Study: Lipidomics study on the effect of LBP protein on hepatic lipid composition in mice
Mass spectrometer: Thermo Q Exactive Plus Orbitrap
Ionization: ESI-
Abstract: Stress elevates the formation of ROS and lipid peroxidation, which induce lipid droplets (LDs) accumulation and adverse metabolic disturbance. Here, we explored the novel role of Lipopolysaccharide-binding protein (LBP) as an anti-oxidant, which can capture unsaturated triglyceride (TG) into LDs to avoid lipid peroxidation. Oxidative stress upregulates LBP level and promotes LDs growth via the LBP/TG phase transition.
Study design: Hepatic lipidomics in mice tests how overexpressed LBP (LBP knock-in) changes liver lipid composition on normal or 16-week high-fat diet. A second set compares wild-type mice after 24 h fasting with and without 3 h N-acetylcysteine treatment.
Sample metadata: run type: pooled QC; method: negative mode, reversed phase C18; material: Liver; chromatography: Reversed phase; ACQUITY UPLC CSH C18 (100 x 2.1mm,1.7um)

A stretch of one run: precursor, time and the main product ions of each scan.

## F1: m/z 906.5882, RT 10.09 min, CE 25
139.0061[0.13]
193.2363[0.12]
283.2408[0.32]
301.2269[0.37]
303.2333[0.27]
327.2334[0.94]
403.2605[0.22]
464.3165[0.21]
620.4453[0.12]
686.7238[0.14]
731.0182[0.16]
774.5427[0.70]
846.6024[0.28]
906.5943[1.00]

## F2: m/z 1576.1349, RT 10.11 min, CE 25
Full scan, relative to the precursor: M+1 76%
75.8072[0.02]
78.2546[0.01]
78.9579[0.02]
85.1706[0.02]
98.2658[0.01]
140.0112[0.04]
196.0377[0.02]
205.1979[0.01]
259.2435[0.04]
283.2329[0.02]
283.2649[0.45]
301.2383[0.03]
303.2327[1.00]
304.2356[0.02]
327.2324[0.09]
462.2978[0.02]
480.3097[0.13]
656.8735[0.01]
766.5397[0.69]
766.7020[0.02]
767.5471[0.02]
790.5423[0.12]

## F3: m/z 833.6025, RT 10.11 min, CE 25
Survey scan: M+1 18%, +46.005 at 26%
85.9525[0.04]
168.0427[0.03]
224.0685[0.01]
279.2328[0.60]
280.2361[0.77]
281.2391[0.47]
281.2755[0.02]
282.2424[0.13]
283.2642[0.21]
284.2677[0.25]
285.2708[0.14]
286.2724[0.03]
327.2326[0.02]
463.7355[0.01]
492.3384[0.01]
508.3471[0.01]
509.3449[0.04]
510.3426[0.04]
511.3474[0.04]
771.5731[0.08]
772.5781[0.13]
773.5802[1.00]

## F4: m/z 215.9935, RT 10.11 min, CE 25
144.0082[0.02]
215.9930[1.00]

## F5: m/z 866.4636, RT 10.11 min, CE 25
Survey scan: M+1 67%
78.9579[0.06]
141.9592[0.12]
152.9945[0.09]
179.8916[0.10]
196.0372[0.04]
196.8941[0.13]
283.2664[0.28]
303.2321[0.22]
327.2319[0.08]
328.2357[0.05]
419.2577[0.09]
463.1568[0.05]
483.1232[0.04]
544.2100[0.04]
546.2303[0.24]
564.1746[0.04]
596.1829[0.04]
764.5219[0.06]
806.4196[0.46]
806.5951[0.19]
848.4590[0.25]
866.4633[1.00]

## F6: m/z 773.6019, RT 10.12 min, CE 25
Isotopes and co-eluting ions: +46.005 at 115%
89.0230[0.29]
101.0233[0.22]
113.0232[0.13]
118.0559[0.08]
119.0344[0.13]
181.1201[0.10]
279.2328[0.62]
280.2359[0.50]
281.2422[0.36]
283.2631[0.24]
285.2695[0.13]
301.1943[0.13]
301.2327[0.23]
359.2125[0.08]
564.5433[0.12]
565.5405[0.57]
727.5938[1.00]

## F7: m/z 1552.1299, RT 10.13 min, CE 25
75.8062[0.01]
78.9578[0.01]
85.1702[0.03]
140.0110[0.02]
196.0374[0.02]
205.1955[0.01]
259.2429[0.06]
283.2642[0.41]
303.2329[1.00]
462.3002[0.02]
480.3099[0.10]
766.5396[0.78]

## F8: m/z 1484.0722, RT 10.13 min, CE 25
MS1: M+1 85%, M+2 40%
78.9580[0.02]
140.0109[0.04]
196.0375[0.02]
205.1962[0.01]
240.8585[0.01]
253.2174[0.07]
255.2329[0.22]
259.2444[0.05]
266.2827[0.01]
281.2129[0.02]
281.2485[0.68]
281.2854[0.01]
283.2642[0.40]
301.2139[0.06]
303.2328[1.00]
452.2758[0.05]
462.3016[0.02]
480.3075[0.11]
716.5236[0.50]
766.3743[0.02]
766.5396[0.74]
766.7025[0.02]

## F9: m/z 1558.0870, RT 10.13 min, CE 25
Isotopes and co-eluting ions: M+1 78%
82.3147[0.02]
139.8762[0.03]
140.0113[0.05]
229.1969[0.03]
231.1820[0.03]
245.0311[0.03]
259.2433[0.07]
283.2664[0.61]
284.2696[0.08]
301.2091[0.07]
301.2448[0.04]
303.2331[1.00]
304.2362[0.30]
305.2399[0.05]
327.2324[0.42]
368.4058[0.03]
480.3094[0.15]
766.3944[0.04]
766.5402[0.52]
767.5448[0.23]
768.5491[0.12]
790.5397[0.57]

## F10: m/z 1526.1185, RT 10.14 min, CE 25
101.1133[0.02]
119.9480[0.02]
126.2131[0.02]
226.5181[0.04]
226.5455[0.07]
237.6767[0.02]
259.2416[0.06]
283.2639[0.42]
301.2165[0.05]
303.2330[1.00]
304.2373[0.08]
480.3095[0.10]
766.5394[0.70]
767.5435[0.08]
768.5495[0.03]
988.8525[0.02]
1093.4343[0.03]
1211.3566[0.02]

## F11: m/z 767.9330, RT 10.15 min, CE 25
78.9576[0.02]
140.0109[0.06]
196.0373[0.04]
205.1956[0.02]
206.1995[0.01]
259.2430[0.07]
260.2463[0.05]
283.2642[0.46]
284.2676[0.34]
303.2328[1.00]
304.2361[0.87]
305.2395[0.04]
463.3028[0.01]
480.3102[0.06]
481.3128[0.09]

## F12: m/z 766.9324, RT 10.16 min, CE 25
140.0108[0.04]
196.0377[0.03]
205.1957[0.02]
259.2428[0.07]
283.2641[0.42]
284.2673[0.02]
303.2328[1.00]
304.2361[0.06]
462.2986[0.02]
480.3095[0.09]

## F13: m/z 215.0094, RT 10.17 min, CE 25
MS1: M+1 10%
214.9599[0.01]
215.0093[1.00]
215.0479[0.01]
215.0570[0.01]
215.1281[0.01]

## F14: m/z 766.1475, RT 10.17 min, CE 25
140.0110[0.03]
196.0377[0.02]
205.1957[0.01]
259.2429[0.07]
283.2642[0.38]
303.2329[1.00]
462.2976[0.01]
480.3097[0.08]

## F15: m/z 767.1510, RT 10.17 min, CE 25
78.9577[0.01]
140.0107[0.06]
196.0376[0.05]
205.1962[0.02]
259.2433[0.07]
260.2461[0.04]
283.2641[0.47]
284.2675[0.22]
303.2328[1.00]
304.2361[0.59]
462.2980[0.02]
463.3025[0.01]
480.3093[0.08]
481.3125[0.07]

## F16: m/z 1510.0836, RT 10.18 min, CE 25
78.9578[0.02]
82.5042[0.02]
85.1706[0.02]
98.2630[0.02]
140.0109[0.04]
168.0376[0.01]
196.0375[0.03]
259.2427[0.06]
279.2333[0.13]
281.2485[1.00]
281.2844[0.02]
283.2285[0.02]
283.2642[0.43]
301.2366[0.04]
303.2328[0.94]
307.2642[0.02]
478.2938[0.05]
480.3099[0.12]
742.5401[0.56]
766.5396[0.64]
792.5543[0.02]
955.0244[0.01]

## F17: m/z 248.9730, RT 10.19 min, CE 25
248.9729[1.00]
249.0330[0.01]
249.1497[0.01]

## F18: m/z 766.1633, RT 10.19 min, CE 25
140.0110[0.03]
196.0379[0.03]
205.1965[0.01]
259.2429[0.06]
283.2640[0.43]
301.2209[0.01]
303.2326[1.00]
462.2983[0.02]
480.3093[0.10]

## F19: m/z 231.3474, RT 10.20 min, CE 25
85.9456[0.04]
99.9246[0.50]
100.9325[0.09]
115.9197[0.57]
116.9274[0.24]
141.9350[0.04]
143.9514[0.28]
144.9224[0.32]
157.9305[0.08]
175.9412[0.38]
186.9332[0.23]
187.9412[1.00]
218.9229[0.11]

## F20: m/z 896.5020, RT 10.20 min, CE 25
212.0234[0.04]
223.9651[0.05]
267.0747[0.04]
279.9880[0.05]
283.2638[0.08]
298.0009[0.13]
303.2330[0.22]
433.1282[0.04]
433.1915[0.13]
564.2620[0.29]
584.2336[0.13]
896.4933[1.00]

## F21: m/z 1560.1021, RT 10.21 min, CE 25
78.9577[0.03]
88.0609[0.02]
140.0109[0.07]
196.0371[0.05]
259.2433[0.06]
260.2458[0.02]
283.2643[0.67]
283.3008[0.02]
284.2678[0.17]
285.2593[0.03]
303.2329[1.00]
304.2361[0.31]
309.2805[0.07]
310.2816[0.02]
329.2486[0.68]
330.2522[0.23]
480.3100[0.12]
481.3112[0.04]
766.5399[0.41]
767.5439[0.41]
792.5552[0.43]
793.5587[0.47]

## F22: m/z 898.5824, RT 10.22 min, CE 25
94.1309[0.03]
112.9847[0.31]
119.8441[0.03]
140.0097[0.03]
152.9959[0.06]
205.1959[0.03]
243.9727[0.03]
259.2425[0.04]
283.2643[0.37]
283.7228[0.03]
301.2336[0.04]
303.2329[1.00]
419.2545[0.05]
480.3092[0.08]
588.8309[0.03]
760.7715[0.04]
766.5394[0.54]
808.5490[0.07]
838.5555[0.04]
898.5900[0.62]

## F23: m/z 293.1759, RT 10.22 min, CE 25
85.9339[0.02]
96.9587[0.03]
147.9182[0.02]
168.0522[0.02]
193.1596[0.15]
207.1398[0.03]
220.1466[0.15]
221.1543[0.73]
236.1051[1.00]
249.1857[0.05]
293.1781[0.78]

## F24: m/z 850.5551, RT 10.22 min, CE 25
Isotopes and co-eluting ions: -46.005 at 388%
110.9334[0.05]
132.1177[0.03]
152.9958[0.04]
168.0415[0.06]
168.1891[0.04]
255.2324[0.57]
255.2587[0.05]
279.2332[0.07]
283.2425[0.27]
283.2683[0.17]
301.2047[0.08]
301.2431[0.07]
303.2327[0.80]
327.2326[0.88]
480.3097[0.21]
766.5391[0.32]
790.5411[1.00]

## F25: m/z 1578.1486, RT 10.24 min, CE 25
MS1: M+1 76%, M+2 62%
75.8066[0.01]
78.9578[0.02]
85.1702[0.02]
140.0107[0.03]
196.0375[0.02]
205.1960[0.02]
259.2430[0.05]
281.2490[0.04]
283.2642[0.42]
284.2666[0.01]
301.2122[0.02]
303.2328[1.00]
304.2358[0.04]
307.2646[0.02]
329.2463[0.01]
462.2982[0.02]
480.3099[0.09]
742.5361[0.04]
766.5394[0.73]
767.5438[0.04]
768.5422[0.01]
792.5521[0.02]

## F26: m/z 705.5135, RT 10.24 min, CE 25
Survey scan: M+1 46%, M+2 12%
279.2323[1.00]
301.2157[0.12]
381.0197[0.09]
420.5210[0.09]

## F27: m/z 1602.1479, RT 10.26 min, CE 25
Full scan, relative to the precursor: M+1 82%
78.9577[0.03]
85.1706[0.02]
96.9692[0.01]
98.2689[0.01]
110.9352[0.01]
140.0106[0.02]
196.0365[0.03]
259.2433[0.04]
283.2643[0.42]
283.3186[0.02]
301.2206[0.04]
303.2328[1.00]
304.2377[0.01]
327.2320[0.03]
480.3104[0.10]
729.5871[0.04]
730.5942[0.04]
766.3757[0.02]
766.5393[0.74]
767.5386[0.02]
790.5356[0.04]
883.2565[0.01]

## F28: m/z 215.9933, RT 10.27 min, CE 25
144.0085[0.02]
215.9929[1.00]

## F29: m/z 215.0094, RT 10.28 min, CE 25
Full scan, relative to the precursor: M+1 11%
214.9599[0.01]
215.0093[1.00]
215.1276[0.01]

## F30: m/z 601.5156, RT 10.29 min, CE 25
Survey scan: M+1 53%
110.9332[0.36]
188.9526[0.31]
287.0691[0.35]
289.9108[0.29]
301.2242[1.00]

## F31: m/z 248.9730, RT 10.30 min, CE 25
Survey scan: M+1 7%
248.9116[0.01]
248.9730[1.00]
249.0353[0.01]

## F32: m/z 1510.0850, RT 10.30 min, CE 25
75.8062[0.01]
78.9578[0.02]
82.5035[0.02]
85.1702[0.02]
140.0110[0.05]
196.0376[0.03]
259.2428[0.06]
279.2328[0.98]
280.2361[0.01]
281.2469[0.01]
283.2640[0.68]
301.2104[0.01]
303.2328[1.00]
462.2988[0.03]
480.3095[0.16]
742.5399[0.60]
743.5410[0.01]
766.5392[0.73]

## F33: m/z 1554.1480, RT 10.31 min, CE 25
78.9582[0.01]
82.5035[0.02]
140.0107[0.02]
185.6306[0.01]
196.0373[0.01]
279.2328[1.00]
280.2364[0.02]
281.2458[0.01]
283.2641[0.35]
284.2662[0.02]
301.2270[0.02]
303.2321[0.03]
304.2356[0.02]
462.2998[0.01]
480.3098[0.07]
742.5396[0.71]
743.5417[0.02]
767.5458[0.02]
768.5372[0.01]

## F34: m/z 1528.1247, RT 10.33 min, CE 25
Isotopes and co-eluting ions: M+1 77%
82.5038[0.02]
121.0172[0.01]
123.0647[0.01]
140.0112[0.02]
144.8856[0.02]
229.3855[0.02]
279.2329[1.00]
279.2600[0.02]
283.2643[0.32]
292.9157[0.02]
303.2335[0.02]
331.2658[0.02]
332.2659[0.02]
373.9821[0.01]
462.2968[0.02]
480.3088[0.05]
660.3931[0.01]
729.3229[0.02]
742.5399[0.66]
751.5433[0.02]
776.5530[0.02]

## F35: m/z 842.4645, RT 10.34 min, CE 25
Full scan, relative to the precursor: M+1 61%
78.9577[0.07]
141.9593[0.12]
152.9948[0.07]
168.0421[0.07]
179.8916[0.04]
196.8941[0.13]
205.9312[0.04]
279.2328[0.24]
283.2364[0.05]
283.2703[0.17]
301.2103[0.05]
327.2331[0.30]
419.2565[0.05]
464.3157[0.12]
546.2294[0.03]
699.4960[0.04]
740.5226[0.06]
774.5441[0.27]
782.4200[0.64]
782.6250[0.62]
824.4525[0.13]
842.4642[1.00]

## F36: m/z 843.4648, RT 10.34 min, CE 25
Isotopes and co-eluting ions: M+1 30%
78.9578[0.07]
141.9593[0.08]
152.9952[0.05]
179.8929[0.03]
196.8936[0.12]
279.2324[0.16]
280.2359[0.09]
283.2650[0.12]
284.2688[0.05]
327.2321[0.15]
328.2384[0.12]
419.2580[0.04]
464.3142[0.03]
547.2286[0.04]
700.4993[0.03]
741.5336[0.04]
775.5517[0.22]
782.6352[0.03]
783.4238[0.54]
783.6281[0.32]
825.4573[0.10]
843.4680[1.00]

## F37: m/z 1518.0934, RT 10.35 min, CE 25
140.0111[0.05]
279.2329[1.00]
280.2365[0.28]
283.2379[0.10]
283.2704[0.29]
284.2431[0.05]
284.2687[0.07]
303.2330[0.09]
327.2328[0.65]
328.2367[0.24]
331.2643[0.12]
332.2668[0.05]
446.3012[0.06]
464.3138[0.18]
465.3174[0.07]
480.3097[0.06]
742.5389[0.40]
743.5435[0.37]
750.5460[0.06]
767.5397[0.05]
774.5462[0.46]
775.5482[0.58]

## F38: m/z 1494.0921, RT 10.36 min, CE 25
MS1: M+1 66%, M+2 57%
78.9579[0.02]
140.0108[0.03]
196.0364[0.02]
279.2328[0.88]
283.2323[0.02]
283.2644[0.29]
287.2748[0.02]
301.2300[0.03]
327.2330[0.03]
331.2183[0.02]
331.2642[1.00]
418.2746[0.06]
436.2823[0.12]
462.3004[0.01]
464.3138[0.01]
480.3080[0.05]
514.5303[0.01]
663.6489[0.01]
742.5394[0.61]
742.7651[0.01]
750.5447[0.73]
774.5349[0.05]

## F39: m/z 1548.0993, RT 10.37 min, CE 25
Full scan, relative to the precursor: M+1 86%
103.5069[0.02]
140.0112[0.06]
175.5204[0.03]
196.0376[0.03]
261.0858[0.03]
279.2327[1.00]
283.2402[0.16]
283.2654[0.25]
297.2797[0.48]
301.2069[0.05]
301.2442[0.06]
303.2320[0.08]
327.2324[0.73]
327.6712[0.03]
480.3095[0.07]
494.3282[0.10]
742.5388[0.66]
774.5361[0.05]
804.5544[0.88]
804.7222[0.05]
873.3096[0.03]
1184.7346[0.03]

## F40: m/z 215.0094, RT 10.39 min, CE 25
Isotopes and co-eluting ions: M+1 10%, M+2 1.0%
214.9599[0.01]
215.0091[1.00]
215.1277[0.01]

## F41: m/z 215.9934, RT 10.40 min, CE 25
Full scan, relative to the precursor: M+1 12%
144.0081[0.02]
215.9928[1.00]

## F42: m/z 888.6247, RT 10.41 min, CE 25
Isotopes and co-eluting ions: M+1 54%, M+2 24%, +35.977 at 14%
222.1486[0.01]
279.2331[0.01]
888.6240[1.00]

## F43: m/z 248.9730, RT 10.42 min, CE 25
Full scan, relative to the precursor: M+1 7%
248.9730[1.00]
249.0218[0.01]
249.0349[0.01]
249.1477[0.01]

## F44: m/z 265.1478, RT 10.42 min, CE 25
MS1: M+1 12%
96.9589[0.06]
265.1476[1.00]

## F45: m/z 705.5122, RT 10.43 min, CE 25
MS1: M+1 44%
110.9263[0.08]
117.9732[0.10]
124.9916[0.09]
255.2325[1.00]
256.2362[0.66]
269.2472[0.10]
277.2163[0.37]
279.2331[0.35]
281.2477[0.43]
301.2302[0.50]
570.8015[0.11]

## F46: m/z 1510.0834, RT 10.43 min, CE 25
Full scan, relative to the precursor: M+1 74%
78.9580[0.02]
82.5040[0.02]
85.1706[0.03]
87.6563[0.02]
140.0108[0.04]
140.6626[0.02]
143.2506[0.02]
177.0467[0.02]
196.0379[0.03]
259.2437[0.06]
279.2329[1.00]
280.2349[0.06]
283.2643[0.64]
303.2327[0.90]
480.3092[0.15]
742.5394[0.56]
743.5420[0.06]
766.3773[0.02]
766.5392[0.64]
788.8442[0.02]
792.2574[0.02]
902.2612[0.02]

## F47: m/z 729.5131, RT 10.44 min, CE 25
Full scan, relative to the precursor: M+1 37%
117.0353[0.14]
144.9009[0.06]
160.9563[0.07]
255.2328[0.69]
279.2320[0.18]
280.2348[0.10]
283.2433[0.39]
301.2039[0.09]
301.2389[0.15]
327.2322[1.00]
696.0932[0.07]

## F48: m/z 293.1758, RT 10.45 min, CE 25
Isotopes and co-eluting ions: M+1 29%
96.9587[0.01]
110.9375[0.01]
140.0578[0.01]
193.1591[0.12]
207.1382[0.01]
220.1463[0.17]
221.1542[0.70]
221.1796[0.01]
226.8890[0.03]
235.1340[0.02]
236.1050[1.00]
237.1107[0.01]
249.1849[0.07]
280.2824[0.01]
293.1776[0.53]

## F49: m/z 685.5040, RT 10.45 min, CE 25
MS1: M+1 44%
75.3340[0.30]
105.5763[0.32]
276.6328[0.43]
279.2336[0.58]
301.2346[1.00]
632.3804[0.42]

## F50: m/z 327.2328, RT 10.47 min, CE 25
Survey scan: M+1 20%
193.1523[0.09]
229.1956[0.17]
283.2431[0.64]
301.2056[0.29]
325.2336[0.11]
327.2287[1.00]

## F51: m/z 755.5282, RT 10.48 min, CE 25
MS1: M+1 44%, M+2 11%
117.0353[0.10]
279.2328[0.05]
281.2485[1.00]
282.2516[0.05]
283.2429[0.11]
301.2078[0.06]
306.2532[0.04]
327.2331[0.44]
331.2644[0.05]
332.2686[0.10]
333.2714[0.08]
503.6869[0.03]

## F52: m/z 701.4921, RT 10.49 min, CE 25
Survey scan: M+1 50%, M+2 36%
140.0112[0.22]
255.2327[0.29]
281.2480[1.00]
282.2519[0.59]
283.2616[0.15]
301.1980[0.14]
301.2332[0.23]
358.7452[0.11]
384.6875[0.12]
568.5586[0.11]
603.1174[0.13]

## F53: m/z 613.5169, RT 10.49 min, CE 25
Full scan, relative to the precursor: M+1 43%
110.9239[0.25]
178.0696[0.26]
301.2265[1.00]
353.0812[0.26]
467.2110[0.26]

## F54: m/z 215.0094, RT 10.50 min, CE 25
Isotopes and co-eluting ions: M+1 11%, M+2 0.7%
214.9609[0.01]
214.9702[0.01]
215.0093[1.00]
215.0589[0.01]
215.1277[0.01]

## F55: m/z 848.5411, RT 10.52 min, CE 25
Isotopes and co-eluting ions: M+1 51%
140.0111[0.02]
167.9400[0.02]
183.7861[0.01]
196.0369[0.03]
259.2431[0.05]
280.2375[0.02]
281.2445[0.02]
283.2654[0.03]
297.2799[0.36]
303.2015[0.01]
303.2330[1.00]
327.2341[0.03]
419.2549[0.01]
469.2809[0.01]
494.3258[0.09]
553.4385[0.01]
747.4839[0.02]
780.5563[0.57]
780.7231[0.02]
788.6060[0.04]

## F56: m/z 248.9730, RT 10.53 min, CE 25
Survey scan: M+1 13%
248.9729[1.00]
249.0214[0.01]
249.0352[0.01]
249.1490[0.01]

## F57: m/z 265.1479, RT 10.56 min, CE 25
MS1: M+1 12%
96.9591[0.06]
265.1477[1.00]

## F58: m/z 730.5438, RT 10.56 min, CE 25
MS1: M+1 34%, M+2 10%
78.9574[0.01]
85.9091[0.01]
140.0106[0.04]
196.0372[0.03]
253.2165[0.01]
255.2326[0.49]
255.2778[0.02]
267.2313[0.02]
269.2149[0.02]
269.2484[0.34]
281.2485[0.96]
281.2769[0.01]
281.2860[0.02]
295.2640[1.00]
301.2348[0.03]
309.2802[0.01]
434.2713[0.01]
452.2769[0.05]
466.2942[0.04]
552.3352[0.01]
707.3295[0.01]
730.5477[0.72]

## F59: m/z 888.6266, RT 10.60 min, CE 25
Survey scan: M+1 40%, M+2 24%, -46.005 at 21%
96.9591[0.02]
110.9248[0.01]
120.8831[0.01]
279.2336[0.05]
297.2783[0.02]
301.2388[0.02]
316.0434[0.01]
756.5513[0.03]
888.6240[1.00]

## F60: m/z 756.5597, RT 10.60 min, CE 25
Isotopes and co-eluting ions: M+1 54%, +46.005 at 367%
84.0614[0.01]
95.9861[0.01]
110.9341[0.01]
133.1781[0.01]
140.0107[0.04]
168.0389[0.02]
196.0379[0.01]
279.1819[0.02]
279.2329[1.00]
279.2606[0.02]
281.2486[0.19]
283.2634[0.06]
289.0002[0.02]
295.2640[0.18]
297.2798[0.31]
301.2082[0.03]
301.2476[0.02]
307.2648[0.06]
393.7263[0.01]
476.3144[0.02]
494.3250[0.04]
756.5562[0.46]

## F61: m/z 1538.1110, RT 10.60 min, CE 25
85.3946[0.03]
98.2644[0.02]
140.0119[0.02]
168.0344[0.02]
228.9626[0.02]
279.2326[0.03]
281.2497[0.04]
283.2640[0.39]
284.2680[0.03]
303.2335[0.07]
304.2361[0.02]
305.2484[1.00]
306.2509[0.04]
329.2508[0.04]
480.3101[0.08]
700.5363[0.02]
767.5343[0.02]
768.5549[0.67]
768.6873[0.02]
769.5540[0.04]
912.0901[0.02]
1183.1143[0.02]

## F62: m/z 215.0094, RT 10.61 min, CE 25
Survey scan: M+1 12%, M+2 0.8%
215.0095[1.00]
215.0486[0.01]
215.0587[0.01]
215.1268[0.01]

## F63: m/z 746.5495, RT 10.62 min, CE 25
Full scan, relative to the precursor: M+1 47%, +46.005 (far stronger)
168.0367[0.04]
229.1960[0.09]
251.7893[0.04]
255.2331[0.34]
279.2335[0.04]
280.2370[0.05]
282.2473[0.06]
283.2400[0.41]
301.2252[0.11]
327.2332[1.00]
418.3122[0.05]
436.3264[0.04]
746.5499[0.32]
